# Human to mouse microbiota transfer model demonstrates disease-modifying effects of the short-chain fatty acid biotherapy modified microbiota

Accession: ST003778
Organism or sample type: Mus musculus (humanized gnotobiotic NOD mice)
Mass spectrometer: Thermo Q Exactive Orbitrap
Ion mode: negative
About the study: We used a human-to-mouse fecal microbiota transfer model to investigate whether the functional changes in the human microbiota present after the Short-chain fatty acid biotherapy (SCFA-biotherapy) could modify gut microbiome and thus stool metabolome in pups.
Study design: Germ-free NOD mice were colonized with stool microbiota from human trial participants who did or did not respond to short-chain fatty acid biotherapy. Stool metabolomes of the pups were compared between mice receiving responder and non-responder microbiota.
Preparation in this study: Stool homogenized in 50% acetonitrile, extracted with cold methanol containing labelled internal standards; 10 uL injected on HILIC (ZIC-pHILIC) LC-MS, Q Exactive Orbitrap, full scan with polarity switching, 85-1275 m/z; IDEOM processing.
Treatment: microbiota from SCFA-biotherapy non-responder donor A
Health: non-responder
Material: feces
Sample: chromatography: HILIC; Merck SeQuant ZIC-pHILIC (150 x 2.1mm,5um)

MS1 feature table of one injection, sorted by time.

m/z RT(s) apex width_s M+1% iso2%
106.0410 52 1.2e6 4 6 -
107.0362 52 2.4e5 4 - -
132.0566 114 2.2e5 4 - -
106.0410 167 1.0e6 5 7 -
487.3055 175 8.4e5 13 27 37
713.4736 175 2.7e5 8 - -
462.2532 182 5.6e5 10 - -
923.5049 184 5.4e5 11 - -
738.5074 186 1.7e6 15 - -
740.5181 186 6.4e5 9 40 -
527.3040 186 6.2e5 11 - -
490.2789 186 3.4e5 4 - -
387.1557 186 3.3e5 7 - -
815.4966 186 8.0e5 10 36 56
865.5011 186 7.5e5 14 - -
449.2477 186 5.8e5 8 43 -
551.4667 186 4.6e5 5 - -
558.4595 186 3.8e5 5 - -
468.3060 186 3.5e5 8 - -
592.4651 187 1.0e6 9 - -
480.2873 187 9.0e5 8 - -
481.3321 187 8.1e5 5 - -
549.4516 187 7.1e5 8 - -
660.3560 187 4.2e5 5 - -
777.5156 187 3.1e5 6 - -
452.3506 187 2.8e5 6 - -
551.3348 188 9.2e5 7 - -
714.5090 188 9.0e5 12 51 -
524.3085 188 4.7e5 5 - -
566.3519 188 4.7e5 6 - -
435.2332 188 3.5e5 9 - -
570.4824 188 3.0e5 5 - -
475.2884 189 1.9e6 13 - -
595.4918 189 1.3e6 8 41 -
505.2988 189 1.2e6 9 - -
605.4402 189 8.2e5 7 46 -
633.5092 189 5.9e5 5 - -
565.4467 189 4.9e5 6 - -
659.4877 190 1.5e6 7 - -
467.3053 191 2.1e6 15 - -
568.4659 191 1.5e6 8 - -
463.2883 191 1.4e6 9 - -
281.2894 191 1.3e6 4 - -
415.3580 191 1.1e6 6 - -
569.4748 191 1.0e6 7 - -
776.5103 191 1.0e6 8 - -
653.5106 191 1.0e6 10 - -
497.2920 192 1.5e6 6 - -
286.2226 194 1.5e6 10 - -
607.4576 194 1.5e6 10 - -
494.2978 195 2.2e6 4 - -
187.0977 223 2.2e6 7 - -
397.2579 233 2.0e6 8 - -
255.2603 237 1.8e6 9 - -
532.3022 237 1.7e6 6 - -
557.4560 238 2.3e6 6 - -
219.1753 239 2.4e6 44 - -
283.1909 239 2.2e6 13 - -
199.1341 239 1.7e6 8 - -
582.3382 239 1.6e6 5 - -
375.2186 239 1.5e6 5 - -
459.3744 240 2.2e6 7 - -
277.1743 241 2.3e6 8 - -
263.6321 242 2.2e6 5 - -
354.2729 243 2.4e6 34 - -
186.0805 243 2.0e6 7 - -
486.2248 244 2.1e6 4 - -
315.1274 245 2.3e6 8 - -
395.2421 245 1.7e6 8 - -
467.2733 245 1.6e6 4 - -
480.3103 246 2.2e6 18 - -
331.2658 246 2.0e6 10 - -
255.1603 247 2.5e6 19 - -
340.1873 247 2.4e6 26 - -
594.2783 247 2.3e6 16 - -
809.4659 247 1.8e6 13 - -
461.3623 247 1.3e6 6 - -
397.2590 248 1.8e6 12 - -
518.3206 248 1.7e6 7 - -
389.2489 249 2.0e6 41 - -
649.3450 250 2.1e6 19 - -
486.2241 251 2.0e6 7 - -
489.2803 251 1.9e6 13 - -
234.6108 251 1.2e6 7 - -
476.2768 252 2.4e6 45 - -
414.2853 252 1.6e6 5 - -
332.2524 253 2.2e6 21 - -
239.2019 253 2.1e6 8 - -
512.2684 254 1.9e6 32 - -
605.4045 254 2.1e6 11 - -
486.2596 254 2.0e6 7 - -
359.2803 254 1.9e6 11 - -
325.2382 255 2.0e6 29 - -
698.4095 255 1.8e6 8 - -
579.2647 256 2.3e6 7 - -
331.2658 256 1.7e6 17 - -
235.1702 257 2.1e6 10 - -
357.1678 258 1.8e6 32 - -
593.3337 258 1.8e6 6 - -
423.2730 258 1.7e6 5 - -
256.1276 259 1.8e6 9 - -
225.1607 259 1.5e6 5 - -
255.1601 260 2.4e6 9 - -
129.0920 260 1.4e6 5 - -
456.2607 261 2.2e6 37 - -
313.1088 261 2.0e6 22 - -
199.1340 262 1.6e6 26 - -
504.3398 263 2.3e6 24 - -
407.1745 263 2.0e6 22 - -
486.2237 263 1.6e6 5 - -
205.1595 264 2.2e6 33 - -
183.1026 264 1.3e6 12 - -
237.1129 265 1.4e6 5 - -
264.1381 266 2.1e6 32 - -
487.3069 266 1.8e6 15 - -
275.2019 266 1.7e6 5 - -
275.1305 267 1.0e6 6 - -
311.2956 268 2.2e6 15 - -
348.1923 268 2.1e6 12 - -
213.1317 269 2.3e6 19 - -
272.0933 269 2.1e6 11 - -
255.1338 269 1.9e6 9 - -
235.1703 269 1.8e6 14 - -
475.2567 269 1.7e6 16 - -
329.0665 270 2.1e6 18 - -
484.3150 270 1.6e6 13 - -
377.0873 270 1.5e6 12 - -
281.2745 271 2.0e6 6 - -
489.2790 271 1.4e6 4 - -
395.2422 271 1.3e6 9 - -
264.1652 271 1.2e6 9 - -
314.2091 272 2.4e6 18 - -
480.3106 272 1.8e6 15 - -
433.3320 272 1.8e6 13 - -
226.1114 272 1.7e6 8 - -
447.3111 272 1.6e6 12 - -
377.2322 272 1.5e6 11 - -
631.4932 273 2.4e6 19 - -
519.3267 273 2.2e6 20 - -
941.5084 273 1.9e6 16 - -
460.2853 274 2.2e6 15 - -
261.1269 274 1.9e6 13 - -
275.2018 275 1.3e6 8 - -
332.2523 275 1.2e6 7 - -
115.0763 276 2.4e6 8 - -
203.1288 276 2.0e6 11 - -
332.1163 276 1.6e6 9 - -
397.2589 276 1.5e6 14 - -
425.2513 276 1.3e6 8 - -
378.2026 276 1.2e6 19 - -
199.1158 277 2.3e6 34 - -
303.0904 277 2.0e6 8 - -
129.0556 277 1.8e6 5 - -
579.2656 277 1.5e6 5 - -
256.0649 278 2.4e6 5 - -
583.2887 278 1.8e6 20 - -
520.3306 278 1.6e6 17 - -
421.1850 278 1.4e6 9 - -
112.9856 278 1.3e6 4 - -
279.2831 279 2.2e6 6 - -
490.2188 279 2.0e6 29 - -
225.1607 279 1.5e6 16 - -
255.1352 279 1.3e6 8 - -
224.0926 279 9.8e5 10 - -
183.1026 280 2.1e6 16 - -
471.2430 280 2.1e6 13 - -
323.6595 280 1.9e6 7 - -
480.2423 280 1.8e6 6 - -
392.2150 280 1.6e6 8 - -
237.1246 280 1.4e6 8 - -
415.1873 280 1.3e6 25 - -
405.1909 280 1.3e6 10 - -
445.2443 281 2.5e6 4 - -
301.2016 281 2.2e6 8 - -
323.1616 281 2.2e6 11 - -
285.1707 281 2.1e6 11 - -
654.2971 281 2.1e6 7 - -
255.1603 281 2.0e6 8 - -
242.1421 281 2.0e6 8 - -
215.1111 281 2.0e6 6 - -
348.1563 281 1.9e6 5 - -
207.6201 281 1.7e6 5 - -
388.6962 281 1.6e6 6 - -
351.1820 281 1.6e6 5 - -
299.1865 281 1.5e6 9 - -
418.1927 281 1.5e6 5 - -
363.1558 281 1.5e6 8 - -
213.6020 281 1.4e6 5 - -
340.1866 281 1.4e6 8 - -
241.1339 281 1.3e6 9 - -
223.6150 281 1.2e6 8 - -
352.1877 281 1.1e6 8 - -
336.1560 281 8.9e5 5 - -
401.2176 282 2.5e6 9 - -
233.1018 282 2.4e6 6 - -
434.2555 282 2.4e6 7 - -
430.2261 282 2.3e6 8 - -
203.1001 282 2.2e6 10 - -
417.2497 282 2.2e6 5 - -
540.2547 282 2.1e6 5 - -
